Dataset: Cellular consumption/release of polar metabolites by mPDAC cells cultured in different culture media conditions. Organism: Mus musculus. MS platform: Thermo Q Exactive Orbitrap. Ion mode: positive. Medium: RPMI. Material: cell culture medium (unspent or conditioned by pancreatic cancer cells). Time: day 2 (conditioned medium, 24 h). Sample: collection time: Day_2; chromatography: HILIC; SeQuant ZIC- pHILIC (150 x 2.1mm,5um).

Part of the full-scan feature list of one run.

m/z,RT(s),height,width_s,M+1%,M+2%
464.263,589,3.7e5,11,-,-
138.053,589,3.6e5,9,-,-
149.338,589,3.5e5,18,-,-
115.618,589,3.2e5,16,-,-
360.175,589,3.0e5,19,-,-
109.809,589,2.9e5,19,-,-
74.228,589,2.8e5,20,-,-
98.831,589,2.8e5,22,-,-
72.699,589,2.7e5,16,-,-
74.223,589,2.3e5,13,-,-
74.540,589,2.2e5,12,-,-
350.419,590,5.8e5,9,-,-
341.044,590,4.5e5,8,-,-
286.152,590,4.3e5,11,-,-
159.477,590,4.3e5,8,-,-
74.024,590,3.9e5,25,-,-
152.071,590,3.8e5,12,-,-
173.115,590,3.5e5,13,-,-
97.533,590,3.3e5,15,-,-
152.117,590,3.0e5,14,-,-
158.611,590,2.9e5,19,-,-
107.608,590,2.7e5,19,-,-
85.191,590,2.2e5,9,-,-
662.499,591,5.3e5,18,-,-
350.413,591,5.2e5,18,-,-
256.782,591,4.2e5,18,-,-
294.444,591,4.1e5,9,-,-
184.731,591,3.9e5,15,-,-
312.402,591,3.6e5,13,-,-
85.215,591,3.6e5,7,-,-
99.431,591,3.5e5,13,-,-
136.105,591,3.5e5,21,-,-
211.764,591,3.4e5,19,-,-
541.363,591,3.4e5,8,-,-
176.484,591,3.3e5,9,-,-
395.818,591,3.3e5,12,-,-
108.151,591,3.3e5,14,-,-
74.211,591,3.1e5,9,-,-
152.945,591,3.1e5,19,-,-
119.962,591,3.0e5,12,-,-
117.451,591,3.0e5,15,-,-
150.225,591,2.9e5,13,-,-
196.218,591,2.9e5,11,-,-
74.227,591,2.9e5,12,-,-
115.952,591,2.9e5,11,-,-
91.725,591,2.8e5,12,-,-
86.420,591,2.5e5,14,-,-
85.261,591,2.3e5,26,-,-
74.214,591,2.2e5,12,-,-
115.997,591,2.2e5,8,-,-
75.805,591,2.1e5,20,-,-
74.242,591,2.1e5,19,-,-
105.999,591,2.0e5,16,-,-
424.006,592,5.9e5,13,-,-
294.449,592,4.7e5,18,-,-
469.811,592,4.5e5,20,-,-
146.713,592,4.2e5,16,-,-
221.039,592,4.2e5,15,-,-
271.362,592,4.0e5,15,-,-
250.889,592,3.9e5,16,-,-
411.560,592,3.6e5,13,-,-
260.817,592,3.5e5,8,-,-
119.329,592,3.5e5,16,-,-
341.036,592,3.4e5,9,-,-
192.272,592,3.3e5,18,-,-
128.710,592,3.2e5,13,-,-
85.052,592,3.1e5,20,-,-
232.650,592,2.9e5,20,-,-
301.949,592,2.9e5,20,-,-
103.912,592,2.8e5,12,-,-
82.647,592,2.7e5,15,-,-
102.889,592,2.7e5,19,-,-
74.852,592,2.5e5,18,-,-
159.527,592,2.5e5,18,-,-
78.099,592,2.5e5,11,-,-
98.002,592,2.3e5,15,-,-
80.151,592,2.3e5,20,-,-
144.157,593,4.1e5,15,-,-
237.908,593,4.0e5,16,-,-
188.445,593,3.9e5,19,-,-
225.054,593,3.7e5,11,-,-
197.556,593,3.4e5,16,-,-
94.785,593,3.2e5,19,-,-
162.562,593,3.1e5,18,-,-
90.458,593,3.0e5,12,-,-
79.115,593,2.6e5,21,-,-
88.810,593,2.6e5,11,-,-
87.603,593,2.6e5,12,-,-
159.532,595,6.8e5,13,-,-
335.075,595,5.7e5,7,-,-
159.593,595,5.6e5,15,-,-
159.475,595,4.7e5,18,-,-
425.097,595,3.9e5,9,-,-
294.150,595,3.8e5,6,-,-
131.057,595,3.6e5,15,-,-
115.991,595,3.0e5,16,-,-
320.608,595,2.9e5,16,-,-
85.209,595,2.8e5,8,-,-
73.611,595,2.7e5,15,-,-
98.953,595,2.7e5,8,-,-
74.247,595,1.9e5,15,-,-
865.309,596,4.8e5,6,-,-
152.105,596,4.5e5,16,-,-
384.586,596,3.0e5,15,-,-
75.032,596,3.0e5,19,-,-
89.217,596,2.8e5,21,-,-
81.562,596,2.4e5,21,-,-
85.029,596,2.4e5,8,-,-
147.031,597,6.1e5,16,-,-
167.680,597,3.4e5,22,-,-
283.210,598,3.1e5,7,-,-
130.012,598,2.5e5,9,-,-
341.050,598,2.1e5,7,-,-
257.045,599,4.1e5,13,-,-
432.239,599,3.9e5,76,-,-
147.090,599,3.7e5,13,-,-
127.087,599,3.2e5,11,-,-
535.065,599,2.3e5,7,-,-
130.090,599,1.7e5,8,-,-
95.061,601,2.5e5,33,-,-
113.241,601,1.4e5,6,-,-
113.071,602,4.5e5,17,-,-
115.088,602,1.8e5,28,-,-
287.193,602,1.6e5,8,-,-
85.216,602,1.5e5,6,-,-
87.056,603,4.9e5,12,-,-
116.035,603,2.7e5,8,-,-
174.088,603,1.9e5,20,-,-
167.055,603,1.9e5,6,-,-
310.133,603,1.8e5,15,-,-
250.093,604,6.4e5,15,-,-
172.990,604,5.6e5,14,-,-
261.080,604,5.0e5,12,-,-
133.069,604,3.3e5,10,-,-
157.074,604,3.3e5,20,-,-
110.072,604,2.9e5,21,-,-
171.017,604,1.7e5,5,-,-
176.103,605,5.8e5,14,-,-
159.057,605,3.3e5,8,-,-
196.092,605,2.7e5,8,-,-
877.383,605,1.6e5,7,-,-
192.035,605,1.4e5,6,-,-
753.862,605,1.3e5,6,-,-
126.055,605,1.1e5,20,-,-
219.077,607,4.7e5,11,-,-
164.121,607,3.6e5,15,-,-
212.140,607,3.4e5,128,-,-
179.084,607,2.9e5,7,-,-
318.130,607,2.4e5,11,-,-
299.136,607,1.8e5,26,-,-
172.097,607,7.9e4,14,-,-
177.025,608,3.3e5,13,-,-
184.109,608,1.1e5,13,-,-
310.238,608,1.0e5,19,-,-
170.118,608,7.0e4,14,-,-
128.954,609,2.1e5,7,-,-
244.191,609,1.5e5,8,-,-
310.311,609,1.3e5,7,-,-
181.091,609,1.1e5,6,-,-
147.031,609,1.1e5,6,-,-
327.026,609,9.2e4,5,-,-
85.207,609,6.4e4,7,-,-
186.107,610,2.8e5,15,-,-
147.067,610,2.7e5,10,-,-
161.094,610,2.0e5,26,-,-
191.041,610,1.4e5,13,-,-
160.181,610,1.1e5,20,-,-
209.171,610,1.1e5,8,-,-
252.145,610,7.7e4,11,-,-
130.012,610,7.2e4,5,-,-
86.060,611,3.8e5,25,-,-
91.058,611,3.1e5,11,-,-
286.153,611,2.5e5,11,-,-
415.212,611,2.3e5,40,-,-
144.066,611,2.3e5,32,-,-
107.081,611,2.2e5,10,-,-
185.093,611,2.1e5,27,-,-
201.160,611,6.8e4,12,-,-
90.074,612,3.3e5,11,-,-
248.135,612,2.4e5,20,-,-
143.082,612,1.6e5,23,-,-
400.888,612,1.4e5,6,-,-
262.145,612,9.5e4,15,-,-
370.221,612,8.1e4,8,-,-
161.097,612,8.1e4,11,-,-
163.094,612,8.0e4,8,-,-
122.082,612,7.3e4,8,-,-
227.125,614,5.0e5,19,-,-
156.114,614,2.8e5,32,-,-
87.044,614,2.2e5,10,-,-
108.056,614,1.8e5,6,-,-
156.084,614,1.7e5,10,-,-
145.098,614,1.4e5,19,-,-
204.111,614,1.4e5,11,-,-
201.124,614,1.2e5,33,-,-
267.098,614,1.1e5,12,-,-
111.056,614,1.1e5,44,-,-
159.478,614,1.0e5,10,-,-
182.082,614,9.9e4,7,-,-
159.113,614,8.7e4,11,-,-
123.056,614,8.6e4,13,-,-
244.080,615,2.3e5,15,-,-
209.134,615,1.9e5,10,-,-
185.129,615,1.5e5,20,-,-
227.114,615,1.3e5,13,-,-
299.116,615,1.0e5,13,-,-
102.128,615,9.6e4,7,-,-
148.083,615,8.2e4,10,-,-
306.182,615,8.1e4,10,-,-
212.129,615,7.8e4,7,-,-
242.159,615,6.7e4,8,-,-
318.125,616,4.1e5,12,-,-
210.138,616,2.9e5,12,-,-
153.024,616,2.8e5,8,-,-
308.092,616,2.4e5,17,-,-
150.014,616,2.1e5,8,-,-
210.098,616,1.4e5,12,-,-
341.049,616,1.3e5,13,-,-
240.171,616,8.1e4,12,-,-
85.218,616,6.9e4,8,-,-
207.125,617,4.6e5,223,-,-
317.146,617,1.9e5,21,-,-
246.243,617,1.1e5,15,-,-
243.063,617,1.0e5,7,-,-
111.065,617,8.6e4,10,-,-
88.040,618,2.2e5,7,-,-
175.119,618,1.9e5,14,-,-
147.115,618,1.1e5,10,-,-
292.153,620,3.7e5,12,-,-
91.050,620,2.2e5,10,-,-
175.072,620,2.2e5,8,-,-
510.311,620,1.6e5,10,-,-
255.187,620,1.3e5,26,-,-
109.064,620,1.1e5,8,-,-
138.055,620,9.1e4,19,-,-
117.066,621,2.9e5,14,-,-
282.170,621,2.1e5,13,-,-
103.087,621,1.4e5,39,-,-
80.050,621,1.1e5,8,-,-
314.134,621,7.4e4,7,-,-
221.081,622,4.3e5,12,-,-
247.141,622,2.3e5,14,-,-
74.060,622,2.0e5,44,-,-
213.094,622,1.8e5,20,-,-
160.097,622,1.8e5,23,-,-
229.119,622,1.6e5,18,-,-
206.056,622,1.6e5,14,-,-
175.108,622,1.6e5,23,-,-
129.103,622,9.5e4,20,-,-
130.061,622,6.5e4,7,-,-
175.060,623,3.7e5,13,-,-
153.066,623,3.2e5,11,-,-
215.095,623,1.6e5,14,-,-
159.481,623,1.6e5,18,-,-
123.041,623,1.4e5,9,-,-
150.225,623,1.1e5,21,-,-
287.218,623,1.1e5,7,-,-
360.174,623,9.3e4,32,-,-
79.043,623,8.2e4,8,-,-
148.055,624,5.5e5,14,-,-
151.071,624,3.3e5,13,-,-
132.102,624,2.6e5,33,-,-
153.090,624,2.6e5,14,-,-
371.094,624,2.2e5,11,-,-
662.509,624,1.9e5,11,-,-
300.131,624,1.7e5,11,-,-
424.001,624,1.6e5,17,-,-
469.816,624,1.4e5,5,-,-
215.103,624,1.3e5,44,-,-
146.713,624,1.3e5,13,-,-
197.555,624,1.2e5,18,-,-
149.338,624,1.2e5,7,-,-
250.888,624,1.2e5,17,-,-
305.148,624,1.1e5,11,-,-
79.115,624,1.0e5,18,-,-
160.588,624,9.5e4,7,-,-
179.950,624,8.7e4,12,-,-
88.810,624,8.7e4,8,-,-
75.805,624,8.5e4,7,-,-
98.828,624,8.0e4,13,-,-
74.852,624,7.6e4,9,-,-
88.793,624,7.3e4,6,-,-
74.226,624,7.2e4,26,-,-
85.198,624,6.6e4,15,-,-
315.159,626,3.1e5,11,-,-
194.104,626,3.1e5,14,-,-
359.149,626,2.9e5,8,31,-
199.108,626,2.1e5,50,-,-
242.078,626,1.8e5,11,-,-
424.007,626,1.7e5,15,-,-
163.108,626,1.6e5,27,-,-
320.148,626,1.4e5,8,-,-
74.078,626,1.3e5,7,-,-
170.129,626,1.3e5,11,-,-
230.140,626,1.2e5,64,-,-
354.184,626,1.2e5,18,-,-
98.072,626,1.1e5,23,-,-
301.949,626,1.1e5,14,-,-
224.292,626,1.1e5,7,-,-
506.435,626,1.1e5,24,-,-
98.002,626,9.4e4,18,-,-
81.562,626,9.1e4,11,-,-
90.458,626,8.9e4,11,-,-
107.608,626,8.6e4,18,-,-
236.073,626,8.6e4,11,-,-
99.431,626,8.0e4,18,-,-
102.128,626,7.9e4,7,-,-
113.827,626,7.6e4,18,-,-
102.889,626,7.3e4,8,-,-
81.207,626,6.9e4,12,-,-
118.061,627,4.0e5,12,-,-
192.025,627,3.5e5,12,-,-
424.049,627,3.1e5,7,-,-
344.095,627,3.0e5,9,-,-
370.276,627,2.7e5,6,-,-
553.864,627,2.1e5,7,-,-
137.072,627,1.9e5,14,-,-
159.599,627,1.9e5,9,-,-
335.049,627,1.8e5,8,-,-
278.124,627,1.8e5,25,-,-
366.077,627,1.7e5,11,-,-
137.083,627,1.7e5,15,-,-
433.242,627,1.4e5,30,-,-
188.467,627,1.4e5,6,-,-
85.209,627,1.2e5,8,-,-
138.114,627,1.2e5,18,-,-
205.904,627,1.2e5,17,-,-
437.020,627,1.1e5,19,-,-
176.483,627,1.1e5,13,-,-
688.071,627,1.1e5,17,-,-
257.170,627,1.0e5,42,-,-
85.205,627,1.0e5,8,-,-
149.337,627,1.0e5,18,-,-
98.824,627,1.0e5,8,-,-
89.217,627,9.3e4,17,-,-
87.603,627,9.3e4,21,-,-
273.147,627,9.3e4,13,-,-
86.420,627,9.0e4,14,-,-
237.907,627,8.9e4,33,-,-
115.618,627,8.6e4,19,-,-
125.920,627,8.5e4,15,-,-
90.043,627,6.9e4,13,-,-
102.055,628,6.8e5,13,-,-
270.139,628,3.6e5,12,-,-
149.058,628,3.1e5,12,-,-
116.071,628,2.2e5,31,-,-
274.275,628,2.2e5,11,-,-
136.051,628,2.1e5,13,-,-
231.055,628,2.1e5,15,-,-
198.086,628,1.9e5,8,-,-
170.043,628,1.8e5,17,-,-
327.130,628,1.7e5,5,-,-
177.078,628,1.7e5,13,-,-
135.062,628,1.6e5,14,-,-
131.034,628,1.5e5,14,-,-
246.243,628,1.5e5,11,-,-
200.104,628,1.4e5,9,-,-
350.417,628,1.4e5,31,-,-
115.989,628,1.1e5,7,-,-
166.094,628,1.1e5,9,-,-
320.607,628,1.1e5,15,-,-
117.451,628,1.1e5,8,-,-
271.362,628,1.1e5,21,-,-
74.242,628,9.1e4,15,-,-
74.223,628,8.9e4,9,-,-
133.820,628,8.3e4,11,-,-
141.667,628,8.2e4,6,-,-
183.121,629,5.7e5,13,-,-
349.112,629,2.5e5,9,-,-
259.141,629,2.0e5,20,-,-
167.102,629,1.7e5,15,-,-
393.212,629,1.6e5,9,-,-
523.469,629,1.5e5,23,-,-
391.210,629,1.2e5,9,-,-
256.782,629,1.1e5,11,-,-
130.465,629,1.0e5,8,-,-
115.992,629,9.8e4,11,-,-
96.145,629,8.7e4,11,-,-
85.213,629,6.5e4,6,-,-
74.214,629,6.2e4,11,-,-
74.247,629,5.8e4,9,-,-
128.071,630,6.4e5,56,-,-
182.115,630,3.5e5,9,-,-
154.084,630,2.6e5,5,-,-
175.091,630,2.6e5,13,-,-
203.103,630,1.8e5,14,-,-
199.181,630,1.7e5,279,-,-
153.128,630,1.7e5,13,-,-
753.778,630,1.5e5,19,-,-
240.172,630,9.9e4,5,-,-
164.093,631,6.4e5,28,-,-
162.613,631,4.0e5,13,-,-
153.098,631,2.8e5,6,-,-
285.120,631,2.3e5,17,-,-
257.163,631,1.7e5,17,-,-
145.098,631,1.5e5,44,-,-
182.100,631,1.4e5,9,-,-
89.071,631,1.3e5,11,-,-
221.086,631,1.1e5,12,-,-
168.776,631,9.1e4,15,-,-
